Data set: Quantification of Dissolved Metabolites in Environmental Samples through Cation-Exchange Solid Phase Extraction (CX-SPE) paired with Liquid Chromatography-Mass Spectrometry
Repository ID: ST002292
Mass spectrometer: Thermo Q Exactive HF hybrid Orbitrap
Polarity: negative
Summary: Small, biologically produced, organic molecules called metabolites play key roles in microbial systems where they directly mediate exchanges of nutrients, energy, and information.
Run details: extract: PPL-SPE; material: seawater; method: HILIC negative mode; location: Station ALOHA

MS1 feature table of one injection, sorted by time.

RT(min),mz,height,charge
2.73,218.105,4.8e4,-
2.73,131.043,4.4e4,-
2.73,211.912,3.9e4,-
2.74,90.009,2.6e5,-
2.74,161.083,1.4e5,-
2.74,210.078,1.2e5,-
2.74,61.018,1.1e5,-
2.74,156.056,8.5e4,-
2.74,117.045,7.8e4,-
2.74,229.084,5.9e4,-
2.74,147.056,4.5e4,-
2.74,341.125,4.4e4,-
2.74,158.055,4.0e4,-
2.76,172.070,3.8e4,-
2.76,139.937,3.8e4,-
2.77,61.998,8.2e4,-
2.77,169.086,4.4e4,-
2.77,125.024,4.0e4,-
2.79,108.056,2.3e5,-
2.79,260.855,2.2e5,-
2.79,134.072,1.9e5,-
2.79,135.067,1.7e5,-
2.79,116.024,1.7e5,-
2.79,258.858,1.3e5,-
2.79,162.078,1.3e5,-
2.79,109.051,7.6e4,-
2.79,212.017,6.0e4,-
2.79,94.004,5.5e4,-
2.79,172.051,4.8e4,-
2.79,137.071,4.4e4,-
2.79,283.119,4.1e4,-
2.79,88.039,4.0e4,-
2.79,241.109,3.9e4,-
2.79,307.131,3.8e4,-
2.80,262.853,1.1e5,-
2.80,160.062,1.1e5,-
2.80,107.037,9.1e4,-
2.80,158.047,8.1e4,-
2.80,176.082,6.3e4,-
2.80,191.057,6.2e4,-
2.80,137.046,5.7e4,-
2.80,138.030,5.4e4,-
2.80,223.073,3.9e4,-
2.82,227.446,4.5e4,-
2.83,123.067,1.6e5,-
2.83,104.024,1.2e5,-
2.83,148.062,1.0e5,-
2.83,94.040,1.0e5,-
2.83,164.082,8.4e4,-
2.83,223.799,7.9e4,-
2.83,147.031,6.4e4,-
2.83,221.801,5.1e4,-
2.83,164.057,4.9e4,-
2.83,146.054,4.5e4,-
2.83,310.839,4.4e4,-
2.85,136.862,1.8e5,-
2.85,346.873,1.2e5,-
2.85,214.833,1.1e5,-
2.85,130.930,1.0e5,-
2.85,61.036,6.6e4,-
2.85,84.027,6.6e4,-
2.85,105.935,5.2e4,-
2.85,560.877,5.0e4,-
2.85,215.838,4.7e4,-
2.85,211.278,4.3e4,-
2.87,125.899,2.0e5,-
2.87,203.869,1.8e5,-
2.87,205.867,1.7e5,-
2.87,212.835,1.2e5,-
2.87,127.896,9.0e4,-
2.87,348.870,8.2e4,-
2.87,193.073,6.0e4,-
2.87,225.796,5.0e4,-
2.87,428.838,4.7e4,-
2.87,157.012,4.4e4,-
2.88,173.829,7.1e4,-
2.88,155.946,4.0e4,-
2.88,132.929,4.0e4,-
2.88,215.105,3.9e4,-
2.90,171.831,2.3e5,-
2.90,304.805,8.6e4,-
2.90,148.113,4.0e4,-
2.90,471.944,3.7e4,-
2.91,201.113,4.1e4,-
2.91,178.917,3.7e4,-
2.93,306.803,5.6e4,-
2.93,312.012,4.9e4,-
2.94,76.003,5.4e4,-
2.94,95.984,4.2e4,-
2.94,91.039,4.2e4,-
2.94,127.076,4.0e4,-
2.96,69.008,1.2e5,-
2.96,205.073,5.3e4,-
2.96,257.240,4.7e4,-
2.96,176.919,4.6e4,-
2.96,179.093,4.6e4,-
2.96,281.104,4.5e4,-
2.96,152.035,3.9e4,-
2.97,61.010,4.7e4,-
2.97,279.099,4.6e4,-
